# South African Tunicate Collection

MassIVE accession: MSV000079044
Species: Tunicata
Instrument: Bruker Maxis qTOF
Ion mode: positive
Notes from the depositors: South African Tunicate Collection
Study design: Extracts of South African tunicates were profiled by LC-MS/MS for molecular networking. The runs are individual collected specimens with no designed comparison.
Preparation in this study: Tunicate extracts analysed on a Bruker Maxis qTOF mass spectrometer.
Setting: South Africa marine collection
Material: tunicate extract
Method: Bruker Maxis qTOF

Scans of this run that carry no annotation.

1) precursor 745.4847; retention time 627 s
* 184.0738 387
* 272.1659 122
* 291.1587 139
* 300.1619 165
* 318.1706 249
* 336.1835 191
* 491.3443 141
* 684.4451 238
* 685.4740 220
* 745.4870 1000

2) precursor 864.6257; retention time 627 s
* 184.0732 33
* 362.2325 45
* 413.2633 75
* 472.3395 82
* 474.3566 1000
* 475.3597 318
* 476.3613 56
* 477.3196 357
* 478.3218 86
* 479.3299 35

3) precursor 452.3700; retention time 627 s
* 136.1113 155
* 150.0927 78
* 155.1052 103
* 164.1087 96
* 171.0650 78
* 182.1158 96
* 210.1140 469
* 228.1236 199
* 413.2666 1000
* 414.2701 241

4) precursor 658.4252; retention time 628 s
* 228.1392 78
* 246.1497 137
* 256.1340 57
* 274.1435 140
* 292.1543 167
* 293.1590 54
* 426.2602 76
* 486.2821 112
* 598.4073 104
* 658.4282 1000

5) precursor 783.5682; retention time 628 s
* 184.0736 105
* 279.1578 42
* 301.1411 88
* 391.2809 621
* 392.2846 178
* 393.2969 506
* 394.3010 112
* 413.2664 1000
* 414.2688 317
* 415.2718 49

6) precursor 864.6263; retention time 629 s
* 184.0735 84
* 362.2291 63
* 413.2655 115
* 471.2259 58
* 472.3411 108
* 473.3447 67
* 474.3536 515
* 475.3589 183
* 477.3182 1000
* 478.3212 291

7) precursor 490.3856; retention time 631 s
* 119.0474 120
* 175.1100 342
* 202.1241 402
* 203.1217 118
* 248.1296 949
* 249.1300 182
* 266.1379 1000
* 267.1407 362
* 487.3597 875
* 488.3608 579

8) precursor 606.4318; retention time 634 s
* 189.1284 145
* 217.1220 354
* 235.1346 147
* 248.1283 97
* 258.1510 245
* 276.1592 361
* 322.1624 180
* 336.1813 181
* 434.2914 163
* 606.4371 1000

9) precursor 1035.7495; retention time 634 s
* 248.1264 83
* 460.2792 43
* 486.3556 90
* 487.3648 63
* 572.3942 1000
* 573.4151 451
* 574.4156 231
* 575.4296 98
* 577.3773 84
* 579.3908 39

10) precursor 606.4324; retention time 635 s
* 190.1256 55
* 217.1230 218
* 235.1352 107
* 258.1494 205
* 276.1602 292
* 277.1660 71
* 322.1655 143
* 336.1783 82
* 434.2898 118
* 606.4356 1000

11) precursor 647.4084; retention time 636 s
* 217.1245 82
* 235.1349 204
* 260.1297 83
* 263.1321 271
* 281.1393 100
* 486.3640 92
* 538.3393 145
* 587.3867 96
* 645.4469 89
* 647.4120 1000

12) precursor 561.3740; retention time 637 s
* 122.8379 56
* 209.1189 55
* 237.1111 66
* 281.1477 96
* 404.3016 54
* 558.4097 66
* 559.3828 55
* 559.4479 69
* 559.5162 155
* 561.3777 1000

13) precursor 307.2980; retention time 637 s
* 91.0569 62
* 97.0626 64
* 135.1091 52
* 181.1565 87
* 209.1872 61
* 305.1722 53
* 305.2984 233
* 307.3002 1000

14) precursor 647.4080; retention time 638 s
* 235.1339 203
* 237.1159 66
* 263.1294 188
* 281.1413 69
* 307.2994 97
* 308.3027 86
* 338.3416 104
* 475.2747 96
* 587.3958 70
* 647.4135 1000

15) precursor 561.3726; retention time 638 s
* 80.0722 64
* 223.2069 237
* 231.0970 75
* 235.1409 79
* 237.1139 194
* 449.2662 104
* 558.3891 107
* 559.3828 69
* 559.5171 259
* 561.3768 1000

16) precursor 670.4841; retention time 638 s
* 125.0945 129
* 284.1526 160
* 303.3073 123
* 338.3435 1000
* 353.1570 136
* 396.2733 117
* 540.3557 122
* 610.4663 593
* 668.5033 194
* 670.4924 210

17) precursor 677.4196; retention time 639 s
* 279.0864 51
* 303.3048 42
* 321.3158 78
* 338.3429 1000
* 339.3461 276
* 340.3485 41
* 505.2743 43
* 617.4001 68
* 674.4605 38
* 677.4240 443

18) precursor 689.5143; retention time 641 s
* 184.0693 91
* 268.1649 58
* 478.2859 89
* 547.5187 73
* 580.3505 74
* 632.4574 90
* 646.4985 69
* 686.4643 89
* 687.4907 161
* 689.5140 1000

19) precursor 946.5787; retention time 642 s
* 358.1948 169
* 368.1783 98
* 404.2096 159
* 591.3904 96
* 884.5378 113
* 885.5584 153
* 886.5654 137
* 887.5500 137
* 944.5654 637
* 946.5865 1000

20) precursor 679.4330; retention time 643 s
* 193.0861 198
* 221.0818 169
* 233.0805 154
* 237.0770 299
* 239.0923 514
* 279.0882 234
* 677.4211 1000
* 677.4908 370
* 677.5776 117
* 679.4361 848

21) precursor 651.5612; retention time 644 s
* 114.0555 82
* 115.0841 264
* 285.1306 65
* 288.1629 73
* 369.3149 77
* 371.3307 70
* 591.3811 77
* 649.4568 81
* 649.5613 84
* 651.5682 1000

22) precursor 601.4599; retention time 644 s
* 258.1469 63
* 262.1414 47
* 276.1572 129
* 280.1645 61
* 322.1637 405
* 434.2849 149
* 546.3982 68
* 583.4497 61
* 599.4444 62
* 601.4633 1000

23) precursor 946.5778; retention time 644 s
* 340.1873 111
* 347.1440 119
* 358.2007 98
* 386.1986 166
* 404.2018 155
* 591.3855 111
* 827.5547 98
* 886.5522 226
* 944.5626 422
* 946.5848 1000

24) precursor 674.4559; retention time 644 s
* 191.0715 300
* 193.0856 443
* 237.0767 548
* 239.0923 534
* 279.0865 400
* 505.2730 295
* 617.4024 304
* 671.4617 378
* 672.4434 488
* 674.4579 1000

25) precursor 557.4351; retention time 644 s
* 223.2086 20
* 312.3185 39
* 399.3146 28
* 538.3836 31
* 554.5450 27
* 555.3714 64
* 557.4382 1000

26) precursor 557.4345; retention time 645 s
* 143.0926 20
* 337.1053 18
* 413.2799 24
* 554.3907 31
* 554.5468 31
* 555.2838 20
* 555.3633 95
* 555.5047 37
* 555.5510 25
* 557.4386 1000

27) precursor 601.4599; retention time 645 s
* 192.0659 211
* 258.1530 151
* 262.1430 214
* 276.1618 225
* 304.1548 348
* 322.1650 900
* 421.2540 250
* 434.2886 413
* 546.4109 163
* 601.4647 1000

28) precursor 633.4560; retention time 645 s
* 205.1227 469
* 279.1327 566
* 311.2899 435
* 409.1809 814
* 465.3280 538
* 521.3030 503
* 522.3052 517
* 577.4517 828
* 622.3772 442
* 631.4235 1000

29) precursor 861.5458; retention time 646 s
* 415.1761 1000
* 416.1779 279
* 471.2376 829
* 527.3001 912
* 528.3049 320
* 693.3636 653
* 694.3651 316
* 749.4260 543
* 858.5359 264
* 861.5545 427

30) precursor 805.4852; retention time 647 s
* 163.1119 405
* 184.0733 573
* 415.1775 434
* 471.2401 673
* 527.3008 1000
* 528.3033 298
* 581.2378 422
* 637.2982 449
* 675.3515 306
* 693.3624 504

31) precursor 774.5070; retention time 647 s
* 184.0736 81
* 249.1145 69
* 277.1054 105
* 295.1180 119
* 334.1649 186
* 662.3859 67
* 712.4731 81
* 714.4940 138
* 772.4995 221
* 774.5123 1000

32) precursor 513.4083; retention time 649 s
* 167.0664 46
* 212.0681 68
* 213.0743 62
* 214.0744 63
* 270.1331 67
* 487.2741 62
* 510.4004 101
* 511.3563 92
* 511.3929 127
* 513.4142 1000

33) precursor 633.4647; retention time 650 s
* 115.0884 25
* 142.0658 25
* 183.0980 46
* 214.1588 22
* 300.2391 22
* 381.2760 24
* 399.2793 22
* 631.4197 38
* 631.4763 27
* 633.4696 1000

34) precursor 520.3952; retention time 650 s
* 149.0964 61
* 190.1227 107
* 191.1078 63
* 232.1342 56
* 250.1449 360
* 251.1479 64
* 278.1369 102
* 279.1411 58
* 296.1500 106
* 520.4003 1000

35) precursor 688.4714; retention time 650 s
* 205.0872 329
* 223.0973 135
* 233.0815 211
* 251.0925 1000
* 269.1038 190
* 325.1664 169
* 519.2938 247
* 631.4186 257
* 686.4591 168
* 688.4769 481

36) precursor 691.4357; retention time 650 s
* 205.0873 189
* 233.0809 98
* 251.0935 541
* 252.0953 70
* 269.1035 105
* 519.2926 106
* 631.4188 99
* 688.4774 101
* 689.4795 79
* 691.4413 1000

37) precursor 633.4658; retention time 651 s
* 155.0703 25
* 156.0712 31
* 175.1291 15
* 200.1005 28
* 211.0557 14
* 243.1266 18
* 421.2238 14
* 519.3090 15
* 631.4571 26
* 633.4711 1000

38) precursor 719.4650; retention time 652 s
* 184.0727 141
* 478.2170 49
* 495.2214 66
* 496.2189 52
* 607.3429 229
* 608.3403 112
* 715.5394 53
* 716.5567 61
* 717.5637 112
* 719.4666 1000

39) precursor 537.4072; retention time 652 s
* 151.9333 51
* 255.1548 169
* 271.1549 53
* 282.2853 71
* 336.8043 49
* 397.2808 64
* 453.7815 68
* 481.8217 61
* 535.3699 50
* 537.4112 1000

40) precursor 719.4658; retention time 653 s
* 184.0750 65
* 477.2053 44
* 549.3431 40
* 607.3469 166
* 608.3561 73
* 609.3546 53
* 645.3926 37
* 663.4099 35
* 717.5714 39
* 719.4701 1000

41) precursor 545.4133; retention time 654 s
* 142.0609 48
* 146.1169 31
* 171.0630 31
* 293.1338 27
* 363.7910 30
* 419.2754 48
* 441.3101 28
* 467.5677 29
* 503.8422 27
* 545.4182 1000

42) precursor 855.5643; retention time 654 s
* 185.0757 89
* 332.1852 111
* 415.2278 165
* 421.2610 170
* 477.3127 85
* 516.3373 179
* 691.4412 147
* 792.5971 87
* 795.5616 94
* 855.5702 1000

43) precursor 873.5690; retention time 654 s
* 326.1796 170
* 344.1864 119
* 345.1857 124
* 372.1784 156
* 390.1875 137
* 619.4351 110
* 812.5258 148
* 813.5559 403
* 814.5715 143
* 873.5742 1000

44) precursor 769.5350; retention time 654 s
* 184.0737 344
* 288.1600 334
* 316.1566 287
* 334.1662 308
* 421.2516 317
* 430.2922 387
* 712.4725 273
* 714.4884 608
* 766.5559 289
* 769.5367 1000

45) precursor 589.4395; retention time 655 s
* 139.0768 27
* 165.0556 28
* 186.0870 36
* 193.0501 31
* 211.0627 75
* 419.2411 36
* 420.2508 28
* 463.3021 31
* 531.3623 28
* 589.4459 1000

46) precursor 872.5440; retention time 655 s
* 326.1750 109
* 344.1886 81
* 354.1739 73
* 372.1815 112
* 390.1936 135
* 791.5778 79
* 812.5370 126
* 813.5554 168
* 814.5555 79
* 872.5512 1000

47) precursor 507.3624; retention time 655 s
* 193.0506 61
* 211.0566 40
* 360.2332 36
* 393.2259 64
* 395.2394 29
* 483.8229 26
* 503.8220 44
* 505.2552 48
* 505.3524 281
* 507.3677 1000

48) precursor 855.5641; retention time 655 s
* 271.1924 115
* 314.1729 111
* 369.2172 196
* 388.2314 120
* 415.2158 168
* 421.2607 123
* 516.3258 292
* 688.4872 142
* 691.4346 250
* 855.5714 1000

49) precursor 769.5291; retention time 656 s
* 332.1503 214
* 334.1675 277
* 421.2579 410
* 430.2879 195
* 477.3152 189
* 486.3587 181
* 605.4036 301
* 714.4977 195
* 766.5483 213
* 769.5370 1000

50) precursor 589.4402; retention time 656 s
* 127.0364 25
* 133.0674 27
* 186.0860 45
* 211.0606 47
* 215.0899 22
* 419.2423 28
* 463.2968 33
* 586.4047 24
* 587.4316 25
* 589.4427 1000

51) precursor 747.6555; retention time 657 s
* 184.0744 199
* 315.2044 72
* 406.3344 327
* 407.3408 143
* 445.2656 55
* 465.4099 79
* 466.4024 103
* 605.4080 63
* 744.5873 67
* 747.6608 1000

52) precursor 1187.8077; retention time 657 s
* 605.4046 1000
* 606.4063 321
* 607.4111 111

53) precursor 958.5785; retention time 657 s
* 370.2128 107
* 398.1974 133
* 416.2060 283
* 605.4037 178
* 606.4066 147
* 898.5731 145
* 899.5977 155
* 900.5963 146
* 956.6254 127
* 958.5882 1000

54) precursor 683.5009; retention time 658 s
* 244.1354 362
* 251.0913 403
* 262.1448 523
* 288.1225 355
* 290.1363 403
* 308.1506 666
* 519.3626 792
* 576.3512 429
* 609.4350 420
* 683.4958 1000

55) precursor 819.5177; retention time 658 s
* 184.0731 440
* 323.1053 140
* 587.3527 129
* 644.4253 136
* 647.3748 285
* 756.5286 134
* 759.5022 213
* 816.5612 478
* 817.5654 238
* 819.5241 1000

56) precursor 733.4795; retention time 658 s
* 184.0749 139
* 305.0994 90
* 337.0763 92
* 383.2029 97
* 391.2891 95
* 449.2116 123
* 561.3344 98
* 621.3578 170
* 673.4647 94
* 733.4862 1000

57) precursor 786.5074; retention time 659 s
* 282.1492 59
* 300.1603 138
* 318.1694 127
* 328.1558 81
* 346.1657 348
* 614.3637 99
* 666.4712 64
* 726.4916 133
* 727.5005 88
* 786.5117 1000

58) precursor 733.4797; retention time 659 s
* 337.0897 121
* 449.2163 117
* 561.3390 235
* 604.4522 91
* 621.3559 101
* 622.3680 98
* 673.4573 112
* 730.5187 250
* 731.5265 87
* 733.4858 1000

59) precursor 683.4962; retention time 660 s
* 262.1422 432
* 308.1498 534
* 494.3499 264
* 516.3280 210
* 519.3643 778
* 520.3742 329
* 574.3405 217
* 626.4381 323
* 628.4484 313
* 683.4967 1000

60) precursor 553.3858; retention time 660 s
* 137.0982 55
* 207.1351 49
* 318.7886 37
* 500.4027 51
* 515.4103 38
* 535.4662 58
* 550.6304 182
* 551.3624 62
* 551.6277 129
* 553.3885 1000
